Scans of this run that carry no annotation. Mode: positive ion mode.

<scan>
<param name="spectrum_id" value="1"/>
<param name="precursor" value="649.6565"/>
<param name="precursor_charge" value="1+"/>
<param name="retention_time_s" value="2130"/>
<mz_values>312.355 338.333 340.025 589.647 593.497 631.585 632.521</mz_values>
<intensity_values>10000 3899 536 598 637 944 566</intensity_values>
</scan>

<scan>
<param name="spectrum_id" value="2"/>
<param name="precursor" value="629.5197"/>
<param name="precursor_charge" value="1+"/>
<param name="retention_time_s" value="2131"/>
<mz_values>363.273 431.335 461.333 475.398 487.398 517.396 543.460 614.497 629.521</mz_values>
<intensity_values>218 2239 311 706 320 4292 865 200 10000</intensity_values>
</scan>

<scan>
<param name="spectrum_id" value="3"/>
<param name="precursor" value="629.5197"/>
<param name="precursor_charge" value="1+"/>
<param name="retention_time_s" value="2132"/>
<mz_values>431.371 461.359 487.402 517.390 543.504</mz_values>
<intensity_values>1956 507 788 10000 1450</intensity_values>
</scan>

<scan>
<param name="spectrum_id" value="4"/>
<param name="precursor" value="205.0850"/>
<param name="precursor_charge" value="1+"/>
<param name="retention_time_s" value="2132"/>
<mz_values>99.023 107.085 121.101 134.108 135.080 135.117 149.059 149.132 205.086</mz_values>
<intensity_values>3984 4912 10000 4088 5579 8514 4981 8949 9972</intensity_values>
</scan>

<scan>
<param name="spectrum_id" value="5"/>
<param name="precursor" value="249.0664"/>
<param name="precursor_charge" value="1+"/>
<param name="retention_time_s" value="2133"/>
<mz_values>109.115 123.155 135.111 149.121 161.153 165.182 176.221 189.207 191.177 203.250 205.181 220.231 221.221 230.173 231.198 232.035</mz_values>
<intensity_values>1993 2283 1206 1669 837 2518 799 2003 2171 1675 551 401 669 450 10000 1662</intensity_values>
</scan>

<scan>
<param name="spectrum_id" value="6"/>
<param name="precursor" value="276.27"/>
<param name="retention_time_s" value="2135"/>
<mz_values>136.098 165.152 177.185 186.180 191.219 192.217 193.170 201.210 203.166 212.197 216.031 220.158 221.102 233.189 234.253 235.247 240.973 249.232 258.169 259.130</mz_values>
<intensity_values>529 613 1148 486 1047 1015 752 659 439 511 619 1118 5457 595 1577 529 3172 809 5086 10000</intensity_values>
</scan>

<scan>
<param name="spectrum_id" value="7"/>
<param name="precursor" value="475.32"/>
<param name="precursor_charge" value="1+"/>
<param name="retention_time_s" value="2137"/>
<mz_values>362.227 363.250 417.501 418.364 419.274 457.435</mz_values>
<intensity_values>648 1387 1064 6367 10000 436</intensity_values>
</scan>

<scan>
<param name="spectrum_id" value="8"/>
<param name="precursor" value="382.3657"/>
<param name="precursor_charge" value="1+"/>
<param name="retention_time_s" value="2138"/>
<mz_values>282.315 322.345 323.330 354.372 364.356 382.369</mz_values>
<intensity_values>1062 776 10000 6997 1091 4375</intensity_values>
</scan>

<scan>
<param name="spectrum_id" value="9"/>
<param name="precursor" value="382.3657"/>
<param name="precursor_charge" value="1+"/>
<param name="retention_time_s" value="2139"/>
<mz_values>323.367 354.400 364.388 365.326</mz_values>
<intensity_values>1641 10000 2954 498</intensity_values>
</scan>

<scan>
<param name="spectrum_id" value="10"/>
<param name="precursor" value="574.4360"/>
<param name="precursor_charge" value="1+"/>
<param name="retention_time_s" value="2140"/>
<mz_values>227.164 228.237 255.222 256.283 257.269 292.141 309.329 406.971 417.299 427.379 455.349 457.369 460.682 461.320 462.340 473.394 474.463 498.609 500.365 501.731 504.409 505.340 515.439 516.459 517.426 518.400 528.374 529.339 538.542 539.459 555.591 556.470 557.345 563.203 565.271 566.082</mz_values>
<intensity_values>7802 2411 10000 5097 650 621 627 735 649 1741 669 741 751 2746 2099 1411 552 536 599 658 593 586 1623 1693 1006 2196 902 4222 917 2239 3369 8375 5081 680 2976 695</intensity_values>
</scan>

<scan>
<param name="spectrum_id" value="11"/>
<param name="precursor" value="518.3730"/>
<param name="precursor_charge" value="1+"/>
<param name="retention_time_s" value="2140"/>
<mz_values>140.107 305.129 361.192 363.273 364.277 389.285 417.254 431.335 432.339 459.416 473.316</mz_values>
<intensity_values>451 952 10000 1189 1191 676 5151 1075 4026 459 875</intensity_values>
</scan>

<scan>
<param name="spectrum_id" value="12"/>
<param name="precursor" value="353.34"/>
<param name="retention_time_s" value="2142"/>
<mz_values>109.144 111.146 123.104 125.114 143.086 149.085 151.088 295.331 297.213 317.299 321.394 323.336 335.316</mz_values>
<intensity_values>670 569 1242 656 666 571 503 929 592 2354 572 457 10000</intensity_values>
</scan>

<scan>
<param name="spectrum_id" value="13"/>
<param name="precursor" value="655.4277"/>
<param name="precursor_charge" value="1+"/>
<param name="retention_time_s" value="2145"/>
<mz_values>255.126 347.113 356.349 368.376 371.381 453.176 465.356 475.487 486.198 501.442 529.523 541.563 543.421 570.635 579.426 581.445 592.568 595.475 596.421 597.521 599.437 620.603 623.601 637.518 638.421 646.091</mz_values>
<intensity_values>438 414 456 609 623 430 549 1236 422 1025 553 568 10000 460 487 708 425 964 587 1244 3967 414 522 3328 3943 490</intensity_values>
</scan>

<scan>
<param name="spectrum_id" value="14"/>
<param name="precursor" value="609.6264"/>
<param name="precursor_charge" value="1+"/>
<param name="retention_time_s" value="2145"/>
<mz_values>137.900 298.309 299.940 311.723 312.325 355.070 439.198 479.230 491.332 495.267 497.242 535.295 550.044 553.305 557.529 591.363</mz_values>
<intensity_values>632 2402 494 571 10000 869 2412 1361 546 1586 2651 2888 676 6294 594 1144</intensity_values>
</scan>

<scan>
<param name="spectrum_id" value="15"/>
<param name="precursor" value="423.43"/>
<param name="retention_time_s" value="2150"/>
<mz_values>99.116 123.115 137.140 140.100 151.122 155.150 165.129 284.303 321.290 349.365 350.395 367.299 387.378 405.388 406.372</mz_values>
<intensity_values>5312 1498 902 5513 747 3721 443 612 460 739 1501 5332 1219 10000 1261</intensity_values>
</scan>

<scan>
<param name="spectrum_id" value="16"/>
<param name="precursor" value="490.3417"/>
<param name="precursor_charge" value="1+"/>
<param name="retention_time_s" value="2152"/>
<mz_values>321.124 322.127 377.187 378.189 434.251</mz_values>
<intensity_values>1356 1547 4082 10000 2769</intensity_values>
</scan>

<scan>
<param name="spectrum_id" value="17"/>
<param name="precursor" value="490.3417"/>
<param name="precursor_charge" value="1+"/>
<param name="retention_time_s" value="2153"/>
<mz_values>378.239 433.335 434.290 455.456 472.472 473.356</mz_values>
<intensity_values>838 2172 10000 501 2217 2242</intensity_values>
</scan>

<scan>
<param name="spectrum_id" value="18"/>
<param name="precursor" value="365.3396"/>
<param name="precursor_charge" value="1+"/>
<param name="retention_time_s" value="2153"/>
<mz_values>95.085 97.101 109.064 109.101 111.080 111.116 113.059 121.101 123.080 123.116 125.132 127.075 135.116 137.096 137.132 141.091 149.132 151.111 151.148 155.106 165.127 165.163 169.122 179.143 179.179 183.138 193.158 193.195 197.153 207.174 211.168 221.189 235.205 319.335 347.329 365.340</mz_values>
<intensity_values>5107 3215 1605 9111 1467 2903 10000 1469 3384 8662 1252 3013 1343 4229 7627 2649 1268 2888 6289 4290 2595 3354 2321 2664 2352 1812 1879 1948 2089 1617 1312 1521 1213 2272 3696 7144</intensity_values>
</scan>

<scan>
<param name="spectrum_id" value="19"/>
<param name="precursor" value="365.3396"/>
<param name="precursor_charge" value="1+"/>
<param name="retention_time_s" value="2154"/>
<mz_values>109.127 111.139 123.101 137.104 141.149 151.160 155.180 169.136 179.210 183.184 193.184 197.237 207.243 211.126 221.248 225.204 235.227 239.188 249.239 253.225 263.293 267.216 281.231 291.212 295.341 309.311 329.361 347.293</mz_values>
<intensity_values>550 568 881 1107 490 1106 647 1187 956 946 817 1947 1022 2025 695 2280 856 2209 621 1788 833 2052 2908 1118 1757 1564 1145 10000</intensity_values>
</scan>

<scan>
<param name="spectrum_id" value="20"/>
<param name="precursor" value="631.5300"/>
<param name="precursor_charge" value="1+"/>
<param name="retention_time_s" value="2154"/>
<mz_values>363.274 364.279 365.282 431.335 432.339 433.342 462.337 463.343 475.395 476.401 477.404 488.400 489.405 517.395 518.399 519.402 544.463 545.468 558.479 559.489 616.505 631.528</mz_values>
<intensity_values>80 154 76 329 874 601 129 87 158 568 320 86 113 293 1812 1858 267 358 96 75 128 10000</intensity_values>
</scan>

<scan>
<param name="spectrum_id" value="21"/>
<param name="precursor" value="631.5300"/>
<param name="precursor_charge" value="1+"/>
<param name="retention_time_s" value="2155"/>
<mz_values>431.343 432.366 433.356 476.422 488.394 489.398 517.541 518.476 519.411 544.464 545.457</mz_values>
<intensity_values>652 1769 859 472 625 405 2218 10000 6235 1214 974</intensity_values>
</scan>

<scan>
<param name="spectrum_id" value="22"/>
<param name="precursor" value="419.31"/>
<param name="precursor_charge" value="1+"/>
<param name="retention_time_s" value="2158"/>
<mz_values>123.116 149.023 307.134 362.194 363.198</mz_values>
<intensity_values>444 10000 551 1311 3748</intensity_values>
</scan>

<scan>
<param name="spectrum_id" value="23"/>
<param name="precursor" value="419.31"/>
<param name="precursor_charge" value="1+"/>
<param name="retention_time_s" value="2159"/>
<mz_values>113.127 127.124 141.098 149.015 261.084 275.097 279.164 289.090 293.209 307.181 362.249 363.215 401.417</mz_values>
<intensity_values>961 8940 940 737 1208 10000 557 1145 2278 474 927 3274 1260</intensity_values>
</scan>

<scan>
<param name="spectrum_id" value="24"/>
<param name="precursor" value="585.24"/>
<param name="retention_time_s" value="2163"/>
<mz_values>211.171 340.018 419.214 441.316 475.301 529.392 566.591 567.727 568.328</mz_values>
<intensity_values>2976 2117 539 758 757 1023 750 6768 10000</intensity_values>
</scan>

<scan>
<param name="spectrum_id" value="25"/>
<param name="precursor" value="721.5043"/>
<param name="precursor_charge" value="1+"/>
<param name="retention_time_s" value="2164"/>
<mz_values>184.215 249.257 253.126 364.338 381.392 423.794 476.423 529.666 531.546 561.508 579.448 580.603 589.555 591.474 606.696 609.768 627.546 630.630 633.906 645.196 647.582 650.679 658.631 661.579 662.642 663.624 664.954 665.604 669.114 675.601 685.789 686.632 689.684 702.727 703.503 704.590</mz_values>
<intensity_values>3103 1080 1053 2369 1046 1347 1051 1098 1193 1412 1456 1383 2199 2842 1527 2359 1549 1127 2280 1116 2344 1233 1453 6167 1246 9979 2708 2609 1071 2767 1640 1908 1990 1931 10000 4205</intensity_values>
</scan>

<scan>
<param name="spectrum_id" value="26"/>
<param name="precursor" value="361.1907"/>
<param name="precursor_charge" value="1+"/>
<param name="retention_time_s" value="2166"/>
<mz_values>249.067 305.129 361.191</mz_values>
<intensity_values>2172 8193 10000</intensity_values>
</scan>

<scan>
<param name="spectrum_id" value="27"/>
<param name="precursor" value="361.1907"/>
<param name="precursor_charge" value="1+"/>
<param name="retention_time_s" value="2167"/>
<mz_values>305.122</mz_values>
<intensity_values>10000</intensity_values>
</scan>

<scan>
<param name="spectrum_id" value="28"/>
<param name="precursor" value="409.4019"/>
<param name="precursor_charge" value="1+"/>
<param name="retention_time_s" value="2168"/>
<mz_values>95.085 97.101 99.080 107.085 109.101 111.116 113.095 121.101 123.116 125.132 127.111 135.116 137.132 139.111 141.127 149.132 151.148 163.148 165.163 177.163 179.179 183.173 191.179 193.194 205.195 207.211 223.205 233.226 253.251 265.251 267.269 281.281 349.345 353.247 391.393 409.400</mz_values>
<intensity_values>4980 5054 1084 546 10000 5542 538 1175 9468 2578 1118 1023 5337 477 1181 1573 5073 1309 2401 793 1212 632 1461 1031 718 489 611 442 448 461 515 478 576 956 1191 2595</intensity_values>
</scan>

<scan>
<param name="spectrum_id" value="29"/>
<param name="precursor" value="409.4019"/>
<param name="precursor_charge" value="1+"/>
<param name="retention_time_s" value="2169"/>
<mz_values>97.129 109.081 111.112 123.136 125.141 137.128 139.152 151.158 165.149 179.180 191.213 193.240 207.221 225.183 233.216 249.280 349.340 353.347 373.398 390.476 391.435</mz_values>
<intensity_values>473 1271 718 1639 798 880 435 1888 948 620 585 1010 561 506 411 418 479 488 1838 416 10000</intensity_values>
</scan>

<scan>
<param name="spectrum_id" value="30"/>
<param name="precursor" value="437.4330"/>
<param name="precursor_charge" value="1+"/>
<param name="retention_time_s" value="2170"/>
<mz_values>95.085 97.101 107.085 109.101 111.116 121.101 123.116 125.132 127.111 135.116 137.132 149.132 151.148 163.148 165.163 177.163 179.179 191.179 193.194</mz_values>
<intensity_values>4902 5991 529 10000 6040 703 6895 1949 1249 768 4282 1587 5322 577 1776 602 738 1345 648</intensity_values>
</scan>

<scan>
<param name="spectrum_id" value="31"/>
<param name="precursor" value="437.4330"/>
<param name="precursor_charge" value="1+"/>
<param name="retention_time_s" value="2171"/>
<mz_values>95.066 97.106 109.102 111.120 123.099 125.116 127.149 137.117 139.089 149.186 151.153 153.126 165.133 167.170 179.154 191.185 193.147 207.166 219.260 233.224 235.217 249.237 263.313 275.295 277.256 293.249 317.345 375.402 377.246 381.186 391.315 392.295 393.466 401.423 419.428 420.301</mz_values>
<intensity_values>2710 2416 5098 3289 5029 3345 1052 3398 2117 624 7539 1511 3870 590 2744 2546 4905 1841 684 1709 1500 734 717 1206 1082 668 772 848 920 917 2134 1409 1602 4810 10000 1215</intensity_values>
</scan>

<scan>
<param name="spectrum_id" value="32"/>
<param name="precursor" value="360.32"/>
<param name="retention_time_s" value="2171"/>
<mz_values>249.067 305.129 360.323</mz_values>
<intensity_values>1387 10000 7661</intensity_values>
</scan>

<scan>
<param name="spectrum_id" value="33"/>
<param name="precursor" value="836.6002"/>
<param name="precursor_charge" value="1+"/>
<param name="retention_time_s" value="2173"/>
<mz_values>227.195 651.617 819.650</mz_values>
<intensity_values>10000 4333 2058</intensity_values>
</scan>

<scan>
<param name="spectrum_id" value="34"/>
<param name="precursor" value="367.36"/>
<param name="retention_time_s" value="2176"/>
<mz_values>97.093 109.095 111.058 123.113 125.105 137.135 139.177 149.106 151.140 163.189 165.157 177.185 181.181 191.111 205.192 255.180 269.224 283.281 291.303 309.284 311.253 331.322 349.325</mz_values>
<intensity_values>657 909 939 1273 764 1149 437 734 514 502 523 474 491 1039 623 421 478 477 579 587 720 2983 10000</intensity_values>
</scan>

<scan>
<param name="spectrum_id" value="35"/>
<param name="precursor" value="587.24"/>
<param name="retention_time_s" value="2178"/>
<mz_values>211.223 212.210 340.097 342.022 473.455 529.498 530.516 531.319 568.388 569.668 570.308</mz_values>
<intensity_values>1907 512 413 1238 463 598 448 689 567 8691 10000</intensity_values>
</scan>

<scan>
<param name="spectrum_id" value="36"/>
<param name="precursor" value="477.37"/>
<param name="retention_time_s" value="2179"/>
<mz_values>109.151 123.061 137.121 151.100 419.316 420.358 421.308 441.491 458.499 459.470 460.342</mz_values>
<intensity_values>737 638 473 1124 418 811 1731 922 437 10000 589</intensity_values>
</scan>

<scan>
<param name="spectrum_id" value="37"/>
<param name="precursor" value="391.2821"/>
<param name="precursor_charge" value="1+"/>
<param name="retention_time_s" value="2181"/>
<mz_values>113.111 149.016 167.017 261.178 279.125 373.362</mz_values>
<intensity_values>2874 10000 2216 1672 8901 1882</intensity_values>
</scan>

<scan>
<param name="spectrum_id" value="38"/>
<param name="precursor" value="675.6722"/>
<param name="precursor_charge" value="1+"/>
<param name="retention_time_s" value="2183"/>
<mz_values>109.101 116.889 184.073 185.076 261.732 262.291 305.827 334.127 363.858 489.214 545.281 563.209 563.298 593.479 656.582 668.806 669.840</mz_values>
<intensity_values>643 467 10000 2693 401 474 594 479 477 1066 1707 566 1198 548 593 476 484</intensity_values>
</scan>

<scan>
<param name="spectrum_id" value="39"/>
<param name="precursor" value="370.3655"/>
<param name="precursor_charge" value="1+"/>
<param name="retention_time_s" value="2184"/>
<mz_values>95.085 97.100 109.101 118.049 296.330 310.346 314.187 314.341 324.325 325.328 328.355 340.356 342.301 352.356 370.361</mz_values>
<intensity_values>654 599 592 437 600 696 1384 4621 5251 2611 443 1342 469 10000 6667</intensity_values>
</scan>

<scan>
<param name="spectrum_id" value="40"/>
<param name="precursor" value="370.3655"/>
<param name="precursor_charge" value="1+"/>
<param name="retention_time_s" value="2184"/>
<mz_values>314.356 334.415 342.312 352.382 353.327</mz_values>
<intensity_values>2612 447 451 10000 1373</intensity_values>
</scan>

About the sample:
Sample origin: Homo sapiens
Instrument: LTQ Orbitrap Velos
Material: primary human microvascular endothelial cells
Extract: MPLEx chloroform phase (lipids)
Treatment: mock infection
Method: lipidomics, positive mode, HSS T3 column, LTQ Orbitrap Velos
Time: 12 h
Study: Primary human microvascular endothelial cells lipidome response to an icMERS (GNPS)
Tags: omics, lipidomics, MERS-CoV
